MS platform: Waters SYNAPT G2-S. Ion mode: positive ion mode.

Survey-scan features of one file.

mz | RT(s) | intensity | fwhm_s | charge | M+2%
143.034 | 398 | 4.1e2 | 8 | - | -
147.088 | 398 | 3.8e2 | 6 | - | -
346.221 | 399 | 1.7e3 | 6 | 1 | -
342.190 | 399 | 7.4e2 | 9 | - | -
343.159 | 399 | 5.6e2 | 11 | - | -
247.129 | 399 | 5.5e2 | 10 | - | -
273.107 | 400 | 1.8e3 | 5 | - | -
295.164 | 400 | 1.5e3 | 11 | - | -
316.211 | 400 | 1.4e3 | 5 | - | -
326.180 | 400 | 1.1e3 | 9 | - | -
310.175 | 400 | 9.1e2 | 12 | 1 | -
230.113 | 400 | 8.3e2 | 12 | - | -
175.108 | 400 | 8.1e2 | 11 | - | -
347.094 | 400 | 5.8e2 | 10 | - | -
271.080 | 400 | 4.0e2 | 6 | - | -
141.065 | 401 | 1.6e3 | 5 | - | -
319.094 | 401 | 8.4e2 | 8 | - | -
315.165 | 401 | 7.9e2 | 8 | - | -
761.222 | 401 | 7.1e2 | 16 | - | -
296.165 | 401 | 5.5e2 | 10 | - | -
272.159 | 401 | 4.7e2 | 6 | - | -
526.172 | 401 | 4.7e2 | 9 | - | -
171.065 | 401 | 4.5e2 | 11 | - | -
123.055 | 401 | 4.2e2 | 5 | - | -
258.163 | 401 | 3.9e2 | 19 | - | -
130.097 | 402 | 1.9e3 | 7 | - | -
367.148 | 402 | 1.8e3 | 10 | - | -
169.060 | 402 | 1.5e3 | 14 | - | -
325.111 | 402 | 1.5e3 | 7 | - | -
273.180 | 402 | 1.2e3 | 19 | - | -
289.091 | 402 | 8.3e2 | 9 | - | -
360.149 | 402 | 7.8e2 | 7 | - | -
260.123 | 402 | 7.0e2 | 7 | - | -
291.144 | 402 | 6.6e2 | 9 | - | -
109.028 | 402 | 5.9e2 | 17 | - | -
180.087 | 402 | 5.6e2 | 12 | - | -
134.081 | 402 | 5.0e2 | 5 | - | -
271.060 | 402 | 4.3e2 | 8 | - | -
432.173 | 402 | 4.1e2 | 11 | - | -
307.102 | 402 | 4.0e2 | 6 | - | -
286.175 | 403 | 1.7e3 | 10 | 1 | -
270.064 | 403 | 1.2e3 | 9 | - | -
216.123 | 403 | 1.2e3 | 7 | - | -
142.086 | 403 | 1.0e3 | 22 | - | -
298.091 | 403 | 9.9e2 | 6 | - | -
340.183 | 403 | 6.9e2 | 11 | - | -
122.059 | 403 | 4.9e2 | 7 | - | -
252.053 | 403 | 4.6e2 | 10 | - | -
171.095 | 403 | 4.0e2 | 22 | - | -
247.165 | 405 | 1.5e3 | 17 | - | -
152.035 | 405 | 1.0e3 | 13 | - | -
281.112 | 405 | 7.5e2 | 7 | - | -
212.092 | 405 | 6.7e2 | 10 | - | -
547.103 | 405 | 4.4e2 | 10 | - | -
112.087 | 405 | 4.4e2 | 15 | - | -
185.128 | 405 | 3.9e2 | 13 | - | -
289.175 | 406 | 1.8e3 | 10 | 1 | -
258.097 | 406 | 1.3e3 | 11 | - | -
833.236 | 406 | 1.1e3 | 21 | - | -
358.196 | 406 | 5.1e2 | 11 | - | -
432.179 | 406 | 4.6e2 | 15 | - | -
388.392 | 406 | 4.1e2 | 28 | - | -
245.146 | 406 | 4.0e2 | 5 | - | -
323.160 | 407 | 1.5e3 | 6 | - | -
317.079 | 407 | 1.0e3 | 4 | - | -
173.092 | 407 | 9.1e2 | 26 | - | -
198.112 | 407 | 5.8e2 | 14 | - | -
319.183 | 407 | 4.0e2 | 11 | - | -
311.120 | 407 | 3.9e2 | 6 | - | -
338.085 | 408 | 6.0e2 | 7 | - | -
612.179 | 408 | 5.4e2 | 9 | - | -
289.139 | 408 | 4.7e2 | 15 | - | -
685.200 | 409 | 1.6e3 | 64 | - | -
275.069 | 409 | 1.5e3 | 12 | - | -
519.113 | 409 | 1.4e3 | 10 | 1 | -
491.097 | 409 | 1.2e3 | 11 | 1 | -
244.129 | 409 | 9.4e2 | 6 | - | -
176.091 | 409 | 6.8e2 | 4 | - | -
687.196 | 409 | 6.2e2 | 45 | - | -
138.055 | 409 | 5.4e2 | 23 | - | -
279.092 | 409 | 4.9e2 | 22 | - | -
235.108 | 409 | 3.8e2 | 15 | - | -
535.086 | 410 | 1.7e3 | 9 | 1 | 22
453.142 | 410 | 1.3e3 | 11 | 1 | -
305.160 | 410 | 1.1e3 | 7 | 1 | -
231.145 | 410 | 9.5e2 | 7 | - | -
213.123 | 410 | 9.1e2 | 16 | - | -
189.032 | 410 | 8.9e2 | 9 | - | -
219.046 | 410 | 8.6e2 | 6 | - | -
100.075 | 410 | 5.9e2 | 13 | - | -
156.066 | 410 | 5.5e2 | 6 | - | -
113.070 | 410 | 5.0e2 | 15 | - | -
147.076 | 410 | 4.9e2 | 8 | - | -
132.102 | 410 | 4.8e2 | 15 | - | -
312.160 | 410 | 4.2e2 | 17 | - | -
335.072 | 411 | 1.8e3 | 4 | - | -
154.050 | 411 | 1.7e3 | 5 | - | -
497.130 | 411 | 1.5e3 | 11 | 1 | -
410.103 | 411 | 1.5e3 | 4 | - | -
475.124 | 411 | 9.8e2 | 10 | 1 | -
